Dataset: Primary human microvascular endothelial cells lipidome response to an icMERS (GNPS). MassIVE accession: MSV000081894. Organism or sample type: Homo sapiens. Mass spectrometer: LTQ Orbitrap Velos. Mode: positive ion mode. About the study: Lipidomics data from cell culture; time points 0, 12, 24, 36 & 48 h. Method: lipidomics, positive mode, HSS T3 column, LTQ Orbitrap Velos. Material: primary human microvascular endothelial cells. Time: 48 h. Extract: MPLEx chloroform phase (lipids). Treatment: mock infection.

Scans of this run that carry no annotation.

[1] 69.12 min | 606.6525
300.3516 [85]
356.4390 [100]
548.6511 [20]
587.6751 [17]
588.6768 [74]
589.7447 [27]

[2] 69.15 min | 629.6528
149.1082 [4]
151.1529 [3]
165.1431 [3]
167.1191 [8]
177.2014 [3]
191.1719 [10]
341.3795 [5]
377.3151 [3]
419.4883 [3]
517.4568 [4]
571.6371 [11]
572.6450 [6]
573.5746 [4]
585.7168 [3]
593.7096 [3]
610.7573 [6]
611.7244 [100]
612.6742 [9]

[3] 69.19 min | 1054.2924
147.0650 [24]
149.0444 [64]
207.0318 [19]
221.0837 [99]
225.0424 [46]
239.0942 [25]
266.9982 [27]
281.0502 [98]
285.0088 [39]
299.0609 [59]
326.9652 [15]
341.0165 [66]
344.9757 [18]
355.0688 [100]
359.0274 [45]
400.9833 [22]
415.0351 [35]
429.0856 [13]

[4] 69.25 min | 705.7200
184.0404 [7]
366.4123 [2]
393.3148 [3]
645.7102 [5]
647.7062 [2]
649.5607 [3]
659.8517 [3]
663.8188 [2]
669.7349 [11]
670.7668 [3]
671.7852 [2]
673.6750 [4]
677.7852 [3]
687.7287 [100]
688.7426 [24]

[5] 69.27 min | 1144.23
464.4634 [3]
540.3959 [3]
541.4602 [3]
552.5925 [50]
553.6159 [3]
566.6763 [6]
578.5711 [5]
592.6704 [100]
610.5510 [3]
783.8444 [3]
819.7241 [4]
875.7653 [4]
1023.9465 [4]
1070.1833 [3]
1083.9282 [3]
1098.1552 [3]
1126.0894 [11]
1127.1097 [3]

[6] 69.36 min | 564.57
298.3436 [100]
308.3798 [7]
326.3637 [21]

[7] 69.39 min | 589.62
137.1291 [5]
151.1403 [9]
165.1189 [4]
179.1495 [5]
193.1151 [8]
323.3687 [4]
379.3966 [6]
391.4333 [4]
393.4545 [6]
477.4781 [5]
491.5212 [5]
505.5280 [6]
519.6705 [4]
533.5836 [5]
553.5458 [6]
562.6534 [7]
571.6026 [100]
572.6514 [26]

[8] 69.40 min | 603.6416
137.1079 [6]
247.2519 [7]
265.2239 [31]
266.1719 [7]
321.3709 [12]
435.4971 [6]
477.5024 [7]
519.5737 [8]
529.6631 [7]
545.6283 [19]
547.5925 [8]
561.6573 [7]
567.6939 [9]
575.6884 [7]
576.7593 [5]
584.8954 [15]
585.6906 [100]
586.6996 [15]

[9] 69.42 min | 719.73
184.1618 [6]
435.4706 [4]
578.6417 [4]
658.7736 [3]
659.7316 [6]
661.7595 [4]
662.8416 [4]
663.7401 [13]
673.8521 [4]
675.8358 [3]
683.7431 [14]
684.7993 [11]
685.8066 [4]
687.8127 [5]
691.8563 [4]
701.0010 [11]
701.8124 [100]
702.7592 [36]

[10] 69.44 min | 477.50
109.1171 [30]
111.1179 [16]
125.0974 [14]
137.1424 [18]
139.1585 [10]
151.0936 [21]
165.1969 [20]
193.1871 [10]
309.3318 [10]
337.2817 [9]
379.4394 [8]
393.4425 [14]
403.4126 [11]
407.4623 [9]
421.4051 [14]
458.9288 [16]
459.5427 [100]
460.3456 [31]

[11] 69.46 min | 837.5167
340.0120 [14]
445.4633 [57]
463.4464 [100]
819.9270 [6]
820.5554 [12]

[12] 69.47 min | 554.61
296.3305 [24]
297.3338 [32]
298.3372 [4]
300.3253 [3]
301.3283 [4]
535.5992 [19]
536.6031 [6]
554.6127 [100]

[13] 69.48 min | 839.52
340.0313 [22]
341.0394 [12]
342.0828 [13]
445.5207 [67]
447.5255 [56]
462.1053 [3]
463.5247 [100]
465.5284 [98]
629.6918 [7]
630.6585 [4]
654.5262 [17]
762.6440 [9]
780.0072 [3]
782.0818 [5]
792.7427 [22]
820.9531 [15]
821.9562 [34]
822.5915 [41]

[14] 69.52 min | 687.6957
95.0849 [68]
97.1005 [47]
109.1006 [100]
111.1163 [46]
113.0591 [14]
121.1004 [15]
123.1164 [90]
125.1320 [22]
137.0956 [15]
137.1320 [83]
149.1318 [17]
151.1475 [41]
155.1060 [20]
165.1269 [16]
165.1631 [28]
179.1786 [19]
183.1374 [29]
669.6878 [30]

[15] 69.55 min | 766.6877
467.4130 [50]
481.4024 [2]
493.4445 [23]
495.4422 [72]
496.1083 [2]
507.4570 [4]
509.4751 [5]
521.4800 [100]
523.4680 [13]
549.5043 [30]
577.5448 [14]
748.8672 [4]
749.7094 [15]

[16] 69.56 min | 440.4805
244.2626 [3]
254.2831 [3]
310.3457 [72]
311.3535 [6]
312.3612 [32]
328.3560 [100]
384.4185 [7]
396.4549 [5]
440.4808 [80]

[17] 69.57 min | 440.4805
244.2642 [5]
310.3784 [86]
311.3425 [46]
312.3576 [34]
328.3838 [100]
384.4008 [9]
396.4664 [6]

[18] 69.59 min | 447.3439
85.0992 [22]
99.1154 [16]
141.0921 [84]
149.0220 [5]
289.0852 [100]
289.7238 [2]
307.1711 [29]

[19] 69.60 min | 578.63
294.3148 [66]
324.3616 [67]
560.6128 [100]
561.6161 [38]

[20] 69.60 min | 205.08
95.0791 [39]
135.1166 [100]
157.1585 [54]
169.1839 [44]

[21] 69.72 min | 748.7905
184.0519 [12]
364.3585 [9]
385.3412 [3]
607.6846 [5]
688.7430 [5]
690.7658 [4]
692.7915 [8]
693.5582 [4]
702.8264 [3]
703.9842 [3]
704.9240 [2]
706.8090 [2]
712.8766 [9]
713.7831 [5]
714.8206 [2]
716.7672 [5]
730.7769 [100]
731.7518 [35]

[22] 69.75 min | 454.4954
216.2563 [14]
282.3470 [69]
283.3521 [34]
300.3524 [100]

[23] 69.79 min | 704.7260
184.0590 [4]
392.3982 [2]
628.7919 [2]
630.7855 [4]
644.7835 [3]
646.8092 [5]
648.8709 [3]
662.8485 [3]
668.8371 [12]
669.8248 [6]
672.7267 [6]
674.8650 [2]
676.8470 [2]
685.9330 [5]
686.7861 [100]
687.7869 [55]

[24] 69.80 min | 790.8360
605.6171 [100]
649.7514 [2]
742.8782 [2]
743.8776 [6]
755.8201 [4]
772.0598 [3]
772.9250 [16]
773.8549 [24]

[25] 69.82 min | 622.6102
267.2883 [5]
282.3524 [100]
283.3523 [5]
300.3254 [5]
323.3853 [6]
370.3727 [26]
398.3982 [5]
591.6841 [9]
604.6204 [29]
605.7640 [13]

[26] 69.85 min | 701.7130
309.2960 [6]
323.2783 [6]
337.3392 [6]
351.3398 [6]
365.3800 [6]
379.3937 [6]
393.3701 [7]
421.4378 [6]
449.4209 [7]
477.4206 [6]
491.4631 [6]
519.5121 [6]
561.5299 [6]
575.6022 [7]
643.7479 [9]
645.7091 [7]
665.7651 [12]
683.7891 [100]

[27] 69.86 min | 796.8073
95.0850 [4]
97.1007 [2]
109.1007 [4]
113.0591 [7]
121.1006 [2]
123.1165 [3]
131.0699 [10]
184.0728 [17]
204.1018 [3]
571.4272 [2]
572.4285 [4]
627.4861 [11]
628.4913 [34]
683.5498 [18]
684.5529 [100]
739.6121 [10]
740.6156 [26]
796.7973 [18]

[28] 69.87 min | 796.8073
495.4736 [2]
543.5706 [3]
655.6227 [5]
683.7896 [3]
684.6389 [8]
695.8671 [3]
739.8239 [23]
740.6941 [100]
741.6918 [3]
777.8323 [3]
778.8737 [10]
779.8145 [2]

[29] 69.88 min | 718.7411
575.7335 [2]
577.6039 [4]
660.7523 [3]
662.7604 [8]
665.8253 [2]
672.8193 [3]
682.7203 [3]
683.7643 [12]
686.7973 [4]
699.8735 [3]
700.8221 [38]
701.7590 [100]

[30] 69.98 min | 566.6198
254.2836 [2]
282.3150 [1]
296.3303 [1]
300.3254 [1]
310.3460 [1]
324.3616 [1]
352.3930 [2]
548.6118 [3]
549.6140 [1]
566.6201 [100]

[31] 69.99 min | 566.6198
254.3054 [10]
548.7061 [100]
549.6694 [54]

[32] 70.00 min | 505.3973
109.1497 [6]
111.1380 [7]
123.0518 [7]
125.1690 [8]
139.0967 [6]
151.1465 [15]
153.1240 [4]
165.1587 [4]
239.2147 [4]
253.2563 [4]
263.2591 [3]
323.3864 [6]
393.4575 [9]
407.3997 [4]
421.4211 [5]
486.4228 [6]
487.5818 [100]
488.4688 [7]

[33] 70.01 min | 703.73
184.0134 [5]
627.6505 [3]
643.7800 [2]
645.7636 [4]
647.6948 [5]
661.7192 [3]
667.7034 [17]
671.7590 [4]
684.9068 [5]
685.7478 [100]
686.6990 [5]
703.7291 [38]

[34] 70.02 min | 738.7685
378.2597 [8]
439.4270 [8]
606.7191 [6]
667.8423 [6]
673.7227 [16]
675.8615 [18]
678.8497 [6]
680.7292 [16]
682.7091 [17]
683.6759 [15]
685.8095 [16]
687.9185 [8]
694.8115 [7]
703.7275 [26]
704.8068 [6]
706.8144 [7]
720.7150 [100]
721.8145 [33]

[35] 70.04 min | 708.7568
383.3989 [4]
437.4557 [3]
482.5642 [5]
597.6089 [3]
645.8082 [3]
647.7847 [10]
648.7339 [3]
653.5471 [100]
655.7813 [7]
662.8012 [17]
663.6867 [11]
672.8282 [4]
673.7657 [49]
674.7565 [4]
676.8327 [3]
689.8486 [6]
690.8063 [39]
691.7664 [56]

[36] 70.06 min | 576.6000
252.2879 [5]
265.3142 [6]
294.3450 [5]
308.3691 [100]
322.3830 [4]
324.3897 [4]
338.3876 [4]
364.4460 [13]
392.4678 [4]
506.5970 [5]
520.6587 [5]
532.6678 [8]
546.6880 [46]
547.6921 [8]
548.6636 [7]
557.6835 [5]
558.6554 [24]
559.6170 [12]

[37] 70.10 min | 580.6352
296.3694 [17]
300.3559 [33]
328.3991 [11]
356.4262 [20]
426.4731 [43]
561.6782 [31]
562.6824 [100]
563.6564 [62]

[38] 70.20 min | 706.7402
203.2320 [2]
324.3708 [3]
382.3759 [3]
383.3942 [2]
436.4007 [2]
614.8326 [3]
622.8060 [5]
623.7741 [5]
633.8168 [4]
654.7496 [14]
662.8566 [2]
672.0008 [8]
672.8251 [100]
673.8278 [3]
675.8920 [2]
688.9923 [4]
689.9362 [21]
690.8209 [33]

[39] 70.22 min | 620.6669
284.3445 [100]
296.2514 [4]
298.3524 [5]
312.3892 [12]
326.3852 [4]
338.4117 [6]
352.4072 [8]
354.4370 [8]
366.4314 [4]
522.6187 [4]
584.7133 [4]
585.7088 [4]
590.7912 [6]
591.7626 [4]
592.7393 [6]
601.7488 [8]
602.7276 [47]
603.7380 [57]

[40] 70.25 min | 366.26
109.1351 [12]
122.1129 [11]
123.0684 [11]
239.2730 [19]
240.1373 [24]
254.2438 [18]
255.2032 [13]
268.3172 [30]
296.2571 [28]
309.1274 [36]
311.2103 [35]
324.3458 [26]
330.4086 [16]
338.2679 [12]
339.3062 [18]
340.0504 [13]
348.2673 [100]
349.3163 [34]

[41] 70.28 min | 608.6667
125.1246 [2]
139.1547 [4]
300.3531 [12]
328.3700 [6]
356.4000 [7]
357.3677 [2]
370.3909 [22]
576.7336 [4]
589.9492 [7]
590.9562 [34]
591.7072 [100]

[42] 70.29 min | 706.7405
622.8168 [2]
632.8010 [3]
653.7820 [13]
671.7621 [100]
688.8804 [13]
689.8087 [30]

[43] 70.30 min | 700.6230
681.8976 [3]
682.9238 [14]
683.6130 [100]

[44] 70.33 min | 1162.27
581.1677 [100]
581.8185 [94]
582.5436 [69]
583.5048 [4]

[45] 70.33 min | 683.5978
115.0207 [44]
133.0314 [2]
143.0156 [100]
161.0262 [5]
201.1268 [9]
202.1300 [5]
552.6062 [10]

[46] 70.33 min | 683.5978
143.0131 [3]
412.7376 [5]
413.3616 [100]
431.3146 [10]
552.6947 [4]

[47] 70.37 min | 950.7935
463.3801 [12]
465.3917 [16]
491.4186 [7]
493.3509 [56]
509.3489 [37]
580.6593 [100]
581.6399 [45]
603.5215 [57]
605.5264 [10]
619.5063 [10]
631.5956 [6]
679.5565 [11]
745.6649 [6]
763.6646 [44]
773.6838 [10]
774.6661 [8]
791.6774 [22]
792.6660 [15]

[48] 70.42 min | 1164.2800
580.8512 [17]
581.7912 [63]
582.7292 [100]
583.6634 [62]
584.6321 [17]

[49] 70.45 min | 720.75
184.0489 [5]
269.2659 [4]
283.2282 [4]
311.3477 [4]
325.3364 [5]
339.2952 [4]
353.3782 [5]
381.4335 [4]
395.4618 [4]
409.4911 [4]
423.4800 [4]
451.4193 [4]
493.3519 [4]
667.7599 [4]
685.7249 [33]
702.0964 [8]
702.9434 [43]
703.7438 [100]

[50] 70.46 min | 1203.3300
281.0017 [14]
282.0869 [6]
341.0453 [14]
342.0969 [4]
355.0440 [23]
356.0867 [11]
429.0942 [33]
430.0974 [18]
503.1330 [15]
504.1365 [9]
580.6840 [46]
581.6867 [36]
596.5469 [24]
622.7496 [100]
623.7399 [100]
651.8036 [5]
1185.1240 [6]
1186.0659 [5]

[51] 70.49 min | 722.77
625.7198 [2]
643.6625 [2]
646.8372 [3]
647.7209 [12]
661.7028 [3]
662.8143 [3]
667.7137 [3]
669.7834 [17]
686.8181 [3]
687.8001 [65]
703.9775 [4]
704.9324 [32]
705.8085 [100]
722.7708 [39]

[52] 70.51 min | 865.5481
339.9807 [13]
361.3924 [2]
389.4329 [2]
473.4679 [64]
490.3630 [5]
491.5084 [100]
846.8401 [4]
847.9000 [5]
848.6160 [10]

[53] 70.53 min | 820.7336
521.5554 [52]
523.5178 [3]
547.5674 [23]
549.5575 [100]
575.5883 [35]
577.5941 [4]
603.6128 [5]
803.8179 [22]

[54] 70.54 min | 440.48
118.1221 [4]
282.3146 [12]
286.3098 [2]
300.3250 [79]
310.3454 [3]
328.3562 [75]
338.3769 [30]
356.3875 [100]
370.4030 [3]
384.4187 [13]
394.4395 [4]
440.4810 [3]

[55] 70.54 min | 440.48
282.3359 [6]
286.3157 [2]
300.3315 [100]
328.3672 [74]
338.4040 [14]
352.4129 [2]
356.4086 [89]
370.4079 [3]
384.4001 [10]
394.4366 [4]

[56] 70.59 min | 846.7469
547.4816 [60]
549.4694 [10]
573.5458 [5]
575.5002 [100]
576.2174 [2]
601.5316 [7]
603.5457 [4]
811.7954 [3]
829.1017 [4]
829.7755 [28]

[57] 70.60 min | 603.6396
165.2100 [6]
265.2371 [6]
351.3318 [7]
365.3830 [5]
379.4057 [7]
407.3716 [7]
421.5187 [6]
435.4856 [6]
463.5617 [6]
477.5019 [5]
491.5398 [7]
505.5569 [6]
519.5963 [6]
533.5460 [6]
547.5916 [7]
585.6631 [54]
586.6544 [10]
603.6408 [100]

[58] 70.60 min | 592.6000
95.0850 [4]
109.1007 [3]
254.2835 [3]
270.2783 [47]
282.3148 [10]
298.3094 [93]
308.3303 [3]
310.3461 [19]
326.3409 [100]
336.3612 [3]
338.3771 [7]
354.3722 [70]
382.4031 [8]

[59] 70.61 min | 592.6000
254.2972 [2]
270.2982 [40]
282.3441 [8]
298.3146 [82]
308.3429 [9]
309.3612 [5]
310.3733 [19]
326.3489 [100]
327.0222 [3]
336.3921 [12]
338.3750 [8]
354.3610 [81]
355.0010 [2]
364.4058 [5]
382.3912 [14]
574.6176 [3]

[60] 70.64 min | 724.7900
364.2860 [7]
669.5935 [4]
671.8021 [2]
688.8693 [12]
689.7928 [22]
706.2451 [8]
706.8555 [100]
707.7784 [8]
724.7858 [21]
